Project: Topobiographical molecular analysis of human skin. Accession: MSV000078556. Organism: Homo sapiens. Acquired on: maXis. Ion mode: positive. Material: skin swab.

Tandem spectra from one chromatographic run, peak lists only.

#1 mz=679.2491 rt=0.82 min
mz = { 365.1342,337.1031,366.1376,338.1033,367.1480,339.1034,388.9222,460.0773,638.0660,225.0074,151.0636,176.0338,351.0221,187.9106,292.0814,337.2328,366.2130,540.1135,368.1377,368.9652,660.2338 };
height = { 100,60,27,16,11,5,5,5,4,4,4,4,4,4,4,4,4,4,4,4,4 };

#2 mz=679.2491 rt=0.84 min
mz = { 365.1335,337.1040,366.1360,338.1020,367.1426,337.1525,339.1074,204.1240,256.2955,307.1082,211.9725,310.0733,377.1096,438.9603,561.0966,327.0191 };
height = { 100,77,34,16,7,6,6,5,4,4,4,4,4,4,4,4 };

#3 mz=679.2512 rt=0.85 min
mz = { 365.1335,337.1024,366.1383,338.1062,367.1449,339.1160,470.8909,207.0230,512.0395,338.1499,365.0067,412.0280,573.5175,105.0352,406.0528,257.0760,416.0978,446.0702,327.1881,494.1315,511.7381,660.2101,334.1625,364.8731,368.1373 };
height = { 100,61,16,12,4,4,3,3,3,2,2,2,2,2,2,2,2,2,2,2,2,2,2,2,1 };

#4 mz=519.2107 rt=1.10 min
mz = { 205.0956,188.0679,146.0602,206.1004,144.0802,118.0639,189.0746,159.0879,132.0815,145.0804,142.0641,337.1006,142.9383,188.1805,441.2377,207.1111,338.1938,499.0138,143.0733,272.9495,325.1917,359.0652,112.9905,155.0631,198.0850,115.0540,170.0476,231.1777 };
height = { 100,69,31,28,19,18,16,14,13,10,10,9,7,7,7,7,7,7,7,6,6,6,6,6,6,6,6,6 };

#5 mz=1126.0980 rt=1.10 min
mz = { 205.0962,188.0685,922.0073,206.0971,146.0599,189.0716,923.0059,677.9897,892.4156,159.0902,190.0766,205.1365,789.9669,678.9734,790.0034,170.0502,526.9797,118.0637,598.9910,143.0718,144.0746,253.1004,785.9043,459.9580,484.4478,501.9627,603.4808,921.2786 };
height = { 100,93,57,22,19,11,9,8,7,6,6,6,6,6,6,5,5,5,5,4,4,4,4,4,4,4,4,4 };

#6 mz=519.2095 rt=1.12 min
mz = { 205.0951,188.0681,146.0576,118.0626,337.1072,132.0799,498.4924,189.0718,206.0984,207.1068,314.1548,143.0646,137.0207,433.4710,188.0987,229.1418,365.1325,147.0538,147.0696,385.6866,498.9917,144.0437,237.0732,245.1185,296.9572,411.0480,91.0532,159.0884 };
height = { 100,63,43,21,18,17,16,15,12,10,8,8,8,8,7,7,7,7,7,7,7,7,7,7,7,7,6,6 };

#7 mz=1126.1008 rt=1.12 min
mz = { 205.0957,188.0697,922.0107,146.0584,206.0986,189.0713,923.0270,144.0782,924.0502,188.1015,677.9905,131.0640,793.0995,117.0566,159.0866,291.9286,716.6125,424.4328,754.0737,147.0617,188.9914,453.9444,454.9277,530.1153,923.6096,525.4884,554.4340,782.9865 };
height = { 100,83,23,12,9,8,5,5,3,3,3,3,3,3,3,3,3,3,3,3,3,3,3,3,3,3,3,3 };

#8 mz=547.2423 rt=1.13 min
mz = { 205.0959,188.0690,146.0580,337.1030,144.0785,365.1343,206.0986,338.1080,159.0902,132.0778,207.1064,118.0612,189.0732,147.0635,127.0528,480.9794,501.5040,537.0084,139.1795,238.9565,527.4955,160.0943,170.0584,231.2412,396.1147,508.2406,115.9562,141.0693 };
height = { 100,59,28,18,14,8,8,8,7,7,5,5,4,3,3,3,3,3,3,3,3,3,3,3,3,3,2,2 };

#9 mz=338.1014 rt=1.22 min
mz = { 338.1049,188.0694,205.0991,118.0633,142.0604,146.0571,105.0331,129.0573,335.1986,319.1146,207.0628,213.0738,251.0738,253.0213,307.0663,119.0660,336.1769,91.0532,117.0716,138.0910,144.0746,206.0940,295.3251,130.0644,166.0809,230.9419,293.0029,294.0725 };
height = { 100,62,54,27,13,13,12,11,11,10,9,9,9,9,9,9,9,8,8,8,8,8,8,8,8,8,8,8 };

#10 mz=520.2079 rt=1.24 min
mz = { 205.0954,188.0681,146.0579,118.0615,365.1328,144.0815,337.1026,170.0598,189.0750,480.4878,119.0633,499.0154,132.0779,225.1058,321.1101,367.0772,371.1260,159.0923,206.0965,207.1031,254.8557,283.1498,317.0190,176.9582,206.1371,229.9158,278.1373,362.8120 };
height = { 100,61,53,24,21,19,19,16,12,10,10,10,9,9,9,9,9,9,9,9,9,9,9,8,8,8,8,8 };

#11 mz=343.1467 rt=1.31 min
mz = { 163.0738,105.0326,164.0774,183.0969,165.0781,106.0349,117.0716,157.0816,267.0496,150.0659,240.1689,278.8773,323.0834,260.0747,175.0670,256.1174,305.0908,158.0832,204.9713,212.0709,341.2605 };
height = { 100,50,17,7,5,4,3,3,3,3,3,3,3,3,3,3,3,3,3,3,2 };

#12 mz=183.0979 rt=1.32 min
mz = { 183.0967,97.9663,141.9603,181.0849,155.0696,123.0797,95.9687,166.0937,170.0541,91.0570,155.0160,173.0787,97.0653,125.9213,147.0321,151.0710,153.0504,167.0702,123.0444,128.9602,140.0557,92.0271,113.9625,125.0928,147.1140,151.0392,163.9367,164.0691 };
height = { 100,17,12,10,9,9,8,7,7,6,6,6,6,6,6,6,6,6,6,6,6,5,5,5,5,5,5,5 };

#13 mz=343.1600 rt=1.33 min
mz = { 163.0742,105.0319,183.0959,164.0770,106.0351,184.1011,171.0081,223.1384,263.0973,327.0766,82.8971,109.0419,126.9900,225.1028,324.1133,115.9792,156.9852,193.0857,236.0762,248.0336,199.0318,316.8881,191.0440,211.1685,273.0414,181.0840,271.0247 };
height = { 100,52,47,21,10,7,6,5,5,5,5,5,5,5,5,4,4,4,4,4,4,4,4,4,4,4,4 };

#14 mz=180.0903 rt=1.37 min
mz = { 143.1073,180.0901,171.0825,144.1116,125.1025,149.0592,157.0773,177.0428,119.0134,131.9703,163.1280,139.0411,155.0441,176.0021,178.0548,97.9626,140.9625,167.0251,173.0447,147.0441,137.0556,171.0341,175.0564,107.0826,122.9716,141.9545,155.9655,161.0213 };
height = { 100,69,53,35,33,31,28,28,27,27,27,26,26,26,26,25,25,25,25,24,23,23,23,22,22,21,21,21 };

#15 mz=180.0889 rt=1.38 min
mz = { 171.0829,180.0919,143.1046,141.9561,178.0886,109.0419,151.0685,108.0890,169.0483,127.0505,148.0473,106.0360,107.0815,137.0602,144.0579,164.0695,153.0789,157.9732,105.0698,109.0585,139.9616,121.0588,131.9691,147.0369,162.0827,163.1094,172.0836,177.0429 };
height = { 100,95,73,37,33,27,27,26,25,23,22,21,21,21,21,21,20,20,19,19,19,17,17,17,17,17,17,17 };

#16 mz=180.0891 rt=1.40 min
mz = { 180.0888,171.0825,143.1050,144.1074,162.0599,165.0908,173.0456,109.0389,97.9695,116.0455,144.0579,165.0168,114.0856,118.0418,125.0941,170.0655,159.9811,131.0594,138.0652,105.0331,123.0410,124.0476,141.0173,141.9568,171.0367 };
height = { 100,56,52,27,19,17,13,13,12,12,11,11,10,10,10,10,9,9,9,8,8,8,8,8,8 };

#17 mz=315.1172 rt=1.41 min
mz = { 149.0580,105.0314,177.0901,150.0587,313.1588,106.0373,183.0975,201.1635,151.0575,157.0788,178.0907,291.0308,142.1125,215.0279,245.0243,271.0181,225.0550,272.1682,284.0471,111.0398,121.0938,170.0553,250.0950,313.0948 };
height = { 100,30,23,17,12,7,6,6,5,5,5,5,4,4,4,4,4,4,4,4,4,4,4,4 };

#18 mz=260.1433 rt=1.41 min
mz = { 180.0887,143.1030,243.0286,245.0664,171.0865,132.1024,245.0899,242.0280,181.0520,170.0552,244.1137,258.2489,221.0760,182.0644,105.0759,138.0441,214.0470,225.1485,145.0882,150.0609,175.0669,200.0821,125.1004,162.0750,181.0939,200.0612,203.0770,215.0255 };
height = { 100,37,20,16,13,13,11,9,8,8,7,7,6,6,6,6,6,5,5,5,5,5,5,5,5,5,5,5 };

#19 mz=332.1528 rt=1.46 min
mz = { 149.0583,105.0319,150.0606,227.1717,213.1562,213.2596,250.0793,93.9885,252.0545,148.0222,106.0391,285.0969,113.0369,179.0032,107.0353,152.0353,201.1128,263.0811,119.0482,184.0524,202.0415,249.0993,269.0742,223.8577,271.1229,295.1834 };
height = { 100,28,12,7,5,5,5,5,5,5,5,5,4,4,4,4,4,4,4,4,4,4,4,4,4,3 };

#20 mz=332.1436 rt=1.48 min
mz = { 149.0586,105.0330,150.0602,200.0344,201.1269,261.0438,302.9691,324.8188,179.0803,187.1020,219.0441,263.0908,151.0929,187.0421,200.9662,235.0936,287.1685,307.1987,315.1527,189.0518 };
height = { 100,27,23,7,6,6,6,6,6,5,5,5,5,5,5,5,5,5,5,5 };

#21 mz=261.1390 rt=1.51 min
mz = { 132.1020,244.1149,130.0466,159.0904,180.0915,245.0925,143.1037,173.0499,198.1086,125.0952,245.1207,149.0907,199.0669,243.0311,245.0673,242.0086,142.0610,167.1150,171.0897,259.1307,117.1296,144.0761,199.1187,151.1051,168.0235,109.1041,126.0998,150.0574 };
height = { 100,54,50,50,42,40,39,25,24,23,23,21,21,21,21,19,19,18,18,18,17,15,15,15,15,14,14,14 };

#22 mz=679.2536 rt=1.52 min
mz = { 365.1332,337.1025,366.1397,338.1057,591.1450,367.1342,249.1275,397.0726,665.1673,373.1816,622.3412,385.2491,457.9090,538.0359,544.0153,234.9990,319.0008,339.1064,281.0694,561.5720,164.0782,560.8655 };
height = { 100,78,42,18,10,8,6,6,6,5,5,5,5,5,5,5,5,5,5,5,4,3 };

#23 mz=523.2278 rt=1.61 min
mz = { 365.1344,366.1378,337.1052,225.1088,367.1261,425.0555,516.4804,181.0769,278.0048,507.4654,308.0217,491.1793,194.0235,217.0800,257.1014,287.9988,329.0500,353.1822,110.0699,317.1430,321.2135,418.0996,130.0485,339.1267,365.0346,508.5005,97.0253,123.0466 };
height = { 100,38,19,12,9,9,9,8,8,8,8,8,7,7,7,7,7,7,7,7,7,7,6,6,6,6,6,6 };

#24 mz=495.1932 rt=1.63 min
mz = { 337.1031,338.1010,339.1099,335.2168,332.2168,105.0322,243.0862,353.0215,321.1031,182.9804,259.0337,280.9895,459.1737,488.9961,268.0772,479.2194,341.1208 };
height = { 100,33,11,7,6,6,6,6,6,5,5,5,5,5,5,5,4 };

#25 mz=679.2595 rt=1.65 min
mz = { 365.1338,337.1036,366.1382,338.1095,243.0998,367.1360,679.2505,215.0548,384.9723,335.1768,340.0244,264.0463,364.7270,367.2563,651.5424,503.0858,303.0107,337.0248,425.1416,527.0755,253.0087,340.1087,351.0259,357.0900,357.2023,366.2017,367.1878,501.2013 };
height = { 100,92,38,14,8,5,5,4,4,3,3,3,3,3,3,3,3,3,3,3,3,3,3,3,3,3,3,3 };

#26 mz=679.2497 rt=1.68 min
mz = { 365.1323,337.1027,366.1357,367.1379,338.1012,339.1164,307.0697,318.0606,226.9649,243.0428,408.0181,433.0527,486.2082,105.0290,195.0632,404.0839,267.1307,275.0556,340.2955,346.1556,432.1389,476.0647,300.0622,362.0398,414.1654,651.5421,669.2913,383.0849 };
height = { 100,67,29,15,13,6,4,4,4,4,4,4,4,4,4,4,3,3,3,3,3,3,3,3,3,3,3,3 };

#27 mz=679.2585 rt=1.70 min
mz = { 365.1331,337.1025,366.1394,338.1045,149.0652,314.0384,367.1476,624.5852,267.9567,346.1187,661.0462,188.0305,303.0244,362.0398,465.0201,163.0764,316.1241,339.1074,393.1800,446.2422,256.9771,261.1154,337.2293,386.9173,219.0499,454.9571,105.0294,283.1130 };
height = { 100,56,42,11,7,7,7,7,6,6,6,6,6,5,5,5,5,5,5,5,5,5,5,5,5,5,4,4 };

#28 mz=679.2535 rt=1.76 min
mz = { 365.1341,337.1034,366.1387,338.1101,367.1401,229.0754,198.1128,287.0270,337.1560,674.7905,251.0800,501.0318,358.1124,375.0775,434.9911,317.0048,353.0886,365.1964,609.5616,317.0933,387.1245,424.0066,442.9890,602.0307,617.0703,185.0439,221.0820,309.0867 };
height = { 100,40,20,15,7,4,4,4,4,4,4,4,3,3,3,3,3,3,3,3,3,3,3,3,3,3,3,3 };

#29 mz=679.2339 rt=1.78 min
mz = { 365.1339,337.1030,366.1356,338.1054,367.1290,593.7665,674.0524,112.0856,205.0595,670.2948,527.7328,534.1188,228.9883,247.0358,360.2414,430.1039,180.8967,234.0066,326.1568,127.0393,335.7994,439.0769,465.5605,489.1060,345.1392,398.2344,251.0171,295.1235 };
height = { 100,59,37,10,4,4,4,4,4,4,3,3,3,3,3,3,3,3,3,3,3,3,3,3,3,3,3,3 };

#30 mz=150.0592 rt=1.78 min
mz = { 105.0324,150.0612,106.0378,93.0714,104.0472,130.0032 };
height = { 100,75,62,29,29,26 };
